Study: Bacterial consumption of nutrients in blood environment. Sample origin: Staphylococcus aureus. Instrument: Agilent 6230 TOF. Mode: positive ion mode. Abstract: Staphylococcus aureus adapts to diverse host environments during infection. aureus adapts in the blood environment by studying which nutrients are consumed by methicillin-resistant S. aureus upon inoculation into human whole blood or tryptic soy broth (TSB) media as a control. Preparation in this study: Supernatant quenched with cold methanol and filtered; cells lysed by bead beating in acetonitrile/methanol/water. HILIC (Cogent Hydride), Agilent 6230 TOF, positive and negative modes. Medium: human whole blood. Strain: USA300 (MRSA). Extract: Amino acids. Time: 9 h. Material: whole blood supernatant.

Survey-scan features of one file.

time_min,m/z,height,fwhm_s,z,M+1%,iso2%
2.52,206.141,1.0e4,57,-,-,-
2.52,165.134,1.0e4,6,-,-,-
2.52,222.104,1.0e4,14,-,-,-
2.52,488.359,8.6e3,31,-,-,-
2.52,539.341,7.4e3,8,-,-,-
2.52,329.161,7.1e3,5,-,-,-
2.52,558.078,7.0e3,34,-,-,-
2.52,392.290,6.7e3,41,-,-,-
2.54,135.108,1.5e4,60,-,-,-
2.54,176.142,9.2e3,37,-,-,-
2.54,246.155,8.6e3,28,-,-,-
2.54,90.089,8.4e3,31,-,-,-
2.54,187.226,7.6e3,87,-,-,-
2.54,136.119,7.5e3,44,-,-,-
2.54,698.789,7.0e3,24,-,-,-
2.55,438.301,2.4e4,14,1,30,-
2.55,186.058,1.8e4,7,-,-,-
2.55,365.169,1.4e4,68,-,-,-
2.55,144.120,1.0e4,10,-,-,-
2.55,179.159,9.1e3,21,-,-,-
2.55,369.250,9.0e3,17,-,-,-
2.55,501.378,8.3e3,18,-,-,-
2.55,325.324,8.0e3,97,-,-,-
2.55,339.210,7.6e3,20,-,-,-
2.55,166.104,7.0e3,38,-,-,-
2.55,296.136,6.6e3,10,-,-,-
2.57,384.351,3.4e4,116,-,-,-
2.57,597.292,3.0e4,11,1,41,-
2.57,103.089,2.4e4,94,-,-,-
2.57,391.288,1.9e4,86,-,-,-
2.57,496.307,1.7e4,92,-,-,-
2.57,416.049,1.1e4,194,-,-,-
2.57,93.090,1.1e4,98,-,-,-
2.57,462.216,1.1e4,125,-,-,-
2.57,619.272,1.0e4,8,-,-,-
2.57,520.434,8.9e3,104,-,-,-
2.57,174.139,8.8e3,11,-,-,-
2.57,260.167,7.6e3,12,-,-,-
2.57,497.301,7.3e3,33,-,-,-
2.57,459.323,6.7e3,10,-,-,-
2.59,199.182,2.8e4,89,-,-,-
2.59,571.275,2.8e4,13,1,31,-
2.59,305.166,2.6e4,29,-,-,-
2.59,123.095,1.9e4,34,-,-,-
2.59,515.417,1.1e4,76,-,-,-
2.59,173.124,1.0e4,13,-,-,-
2.59,165.145,9.5e3,64,-,-,-
2.59,244.196,9.2e3,20,-,-,-
2.59,783.498,7.9e3,130,-,-,-
2.59,270.110,7.7e3,73,-,-,-
2.59,447.348,7.1e3,25,-,-,-
2.59,263.188,6.9e3,10,-,-,-
2.60,399.127,3.3e4,207,-,-,-
2.60,162.144,2.8e4,106,-,-,-
2.60,115.088,1.1e4,88,-,-,-
2.62,221.098,1.0e4,13,-,-,-
2.62,174.144,9.6e3,41,-,-,-
2.62,460.316,7.7e3,26,-,-,-
2.62,753.380,7.1e3,7,-,-,-
2.64,200.102,2.6e4,10,-,-,-
2.64,226.121,2.0e4,10,-,-,-
2.64,230.118,1.8e4,10,-,-,-
2.64,202.087,1.6e4,6,-,-,-
2.64,593.263,1.5e4,11,-,-,-
2.64,226.182,1.3e4,112,-,-,-
2.64,603.233,1.0e4,35,-,-,-
2.64,518.350,9.6e3,18,-,-,-
2.64,524.281,6.9e3,8,-,-,-
2.64,231.117,6.6e3,6,-,-,-
2.65,538.541,1.7e4,92,-,-,-
2.65,503.308,1.4e4,14,-,-,-
2.65,280.265,1.4e4,110,-,-,-
2.65,520.346,1.2e4,22,-,-,-
2.65,400.326,1.1e4,17,-,-,-
2.65,476.320,9.5e3,20,-,-,-
2.65,259.184,7.3e3,14,-,-,-
2.65,152.073,6.8e3,25,-,-,-
2.67,137.055,2.7e4,10,-,-,-
2.67,538.344,2.2e4,45,-,-,-
2.67,213.126,1.0e4,7,-,-,-
2.67,55.052,9.5e3,100,-,-,-
2.67,474.109,7.5e3,52,-,-,-
2.67,699.296,6.7e3,24,-,-,-
2.69,229.125,1.1e4,11,-,-,-
2.69,356.317,8.5e3,8,-,-,-
2.69,222.109,6.7e3,10,-,-,-
2.70,227.179,3.2e4,12,-,-,-
2.70,120.047,1.2e4,5,-,-,-
2.70,235.150,8.8e3,15,-,-,-
2.70,381.202,8.5e3,11,-,-,-
2.70,539.340,8.1e3,25,-,-,-
2.72,228.200,2.2e4,108,-,-,-
2.72,149.117,1.3e4,37,-,-,-
2.72,300.267,1.2e4,14,-,-,-
2.72,408.349,9.1e3,6,-,-,-
2.72,452.380,7.3e3,13,-,-,-
2.72,750.302,7.0e3,186,-,-,-
2.74,224.001,2.9e4,12,-,-,-
2.74,163.979,1.1e4,13,-,-,-
2.74,190.092,1.0e4,15,-,-,-
2.74,371.000,1.0e4,10,-,-,-
2.74,245.121,9.6e3,7,-,-,-
2.74,128.019,9.6e3,10,-,-,-
2.74,143.049,8.9e3,10,-,-,-
2.74,190.125,6.9e3,17,-,-,-
2.74,323.066,6.8e3,10,-,-,-
2.75,148.005,2.8e4,14,-,-,-
2.75,376.056,1.9e4,7,-,-,-
2.75,398.038,1.8e4,8,-,-,-
2.75,523.052,1.5e4,7,-,-,-
2.75,773.083,1.1e4,5,-,-,-
2.75,501.071,1.1e4,7,-,-,-
2.75,253.038,1.0e4,7,-,-,-
2.75,225.097,8.7e3,9,-,-,-
2.75,496.013,8.2e3,6,-,-,-
2.75,252.046,7.3e3,7,-,-,-
2.75,490.329,6.8e3,14,-,-,-
2.77,438.381,2.8e4,208,-,-,-
2.77,189.035,1.5e4,12,-,-,-
2.77,273.022,1.2e4,10,-,-,-
2.77,468.391,1.2e4,163,-,-,-
2.79,565.574,1.5e4,119,-,-,-
2.79,142.103,1.1e4,18,-,-,-
2.80,206.052,1.8e4,38,-,-,-
2.80,392.981,9.2e3,10,-,-,-
2.80,465.305,6.9e3,8,-,-,-
2.82,464.321,2.2e4,10,-,-,-
2.82,305.171,1.4e4,9,-,-,-
2.82,450.413,9.4e3,113,-,-,-
2.82,235.147,8.9e3,28,-,-,-
2.82,452.392,6.9e3,14,-,-,-
2.84,279.163,1.9e4,90,-,-,-
2.84,342.333,1.3e4,100,-,-,-
2.84,365.943,1.1e4,18,-,-,-
2.85,130.090,2.5e4,108,-,-,-
2.85,660.313,7.8e3,97,-,-,-
2.85,268.109,7.3e3,6,-,-,-
2.87,74.060,3.4e4,101,-,-,-
2.87,344.233,1.4e4,158,-,-,-
2.87,881.361,1.3e4,73,1,59,-
2.87,881.278,1.2e4,67,-,-,-
2.87,388.260,1.2e4,54,-,-,-
2.87,339.206,8.8e3,72,-,-,-
2.89,283.286,2.4e4,101,-,-,-
2.89,349.168,1.9e4,6,-,-,-
2.89,284.297,1.6e4,108,-,-,-
2.89,173.124,1.1e4,8,-,-,-
2.89,518.345,1.1e4,31,-,-,-
2.89,213.132,9.0e3,7,-,-,-
2.90,173.077,2.5e4,24,-,-,-
2.90,393.216,1.1e4,15,-,-,-
2.90,718.351,1.1e4,114,-,-,-
2.90,293.182,7.2e3,32,-,-,-
2.92,256.268,1.6e4,104,-,-,-
2.92,394.250,1.4e4,183,-,-,-
2.92,340.347,1.0e4,105,-,-,-
2.92,528.310,9.7e3,11,-,-,-
2.92,229.129,9.5e3,7,-,-,-
2.94,526.290,3.0e4,11,1,33,-
2.94,588.472,2.8e4,112,-,-,-
2.94,589.467,1.4e4,105,-,-,-
2.94,142.102,1.3e4,91,-,-,-
2.94,385.348,1.2e4,113,-,-,-
2.94,159.112,1.1e4,106,-,-,-
2.94,459.324,7.4e3,23,-,-,-
2.94,277.098,6.8e3,16,-,-,-
2.95,305.167,1.6e4,7,-,-,-
2.95,349.162,1.5e4,8,-,-,-
2.95,230.119,1.4e4,10,-,-,-
2.95,520.341,1.1e4,8,-,-,-
2.95,200.071,9.9e3,34,-,-,-
2.95,441.240,8.3e3,9,-,-,-
2.95,882.349,8.1e3,10,-,-,-
2.97,319.241,1.0e4,79,-,-,-
2.97,528.414,9.5e3,187,-,-,-
2.97,488.363,9.0e3,136,-,-,-
2.97,260.170,8.0e3,77,-,-,-
2.97,151.111,6.7e3,7,-,-,-
2.99,336.322,1.4e4,152,-,-,-
2.99,57.069,1.2e4,178,-,-,-
2.99,179.159,9.3e3,13,-,-,-
2.99,400.134,9.0e3,62,-,-,-
2.99,295.212,8.8e3,37,-,-,-
2.99,296.140,8.0e3,13,-,-,-
2.99,753.382,7.4e3,9,-,-,-
3.00,504.312,3.0e4,12,-,-,-
3.00,216.197,2.3e4,99,-,-,-
3.00,501.199,1.7e4,16,-,-,-
3.00,524.278,1.3e4,13,-,-,-
3.00,144.118,1.0e4,71,-,-,-
3.00,244.194,1.0e4,16,-,-,-
3.00,539.353,9.0e3,28,-,-,-
3.00,226.121,7.7e3,9,-,-,-
3.00,231.125,7.3e3,15,-,-,-
3.02,503.305,2.3e4,11,-,-,-
3.02,259.216,1.8e4,9,-,-,-
3.02,413.307,1.1e4,13,-,-,-
3.02,505.322,1.0e4,16,-,-,-
3.02,230.182,8.7e3,31,-,-,-
3.02,596.276,8.0e3,106,-,-,-
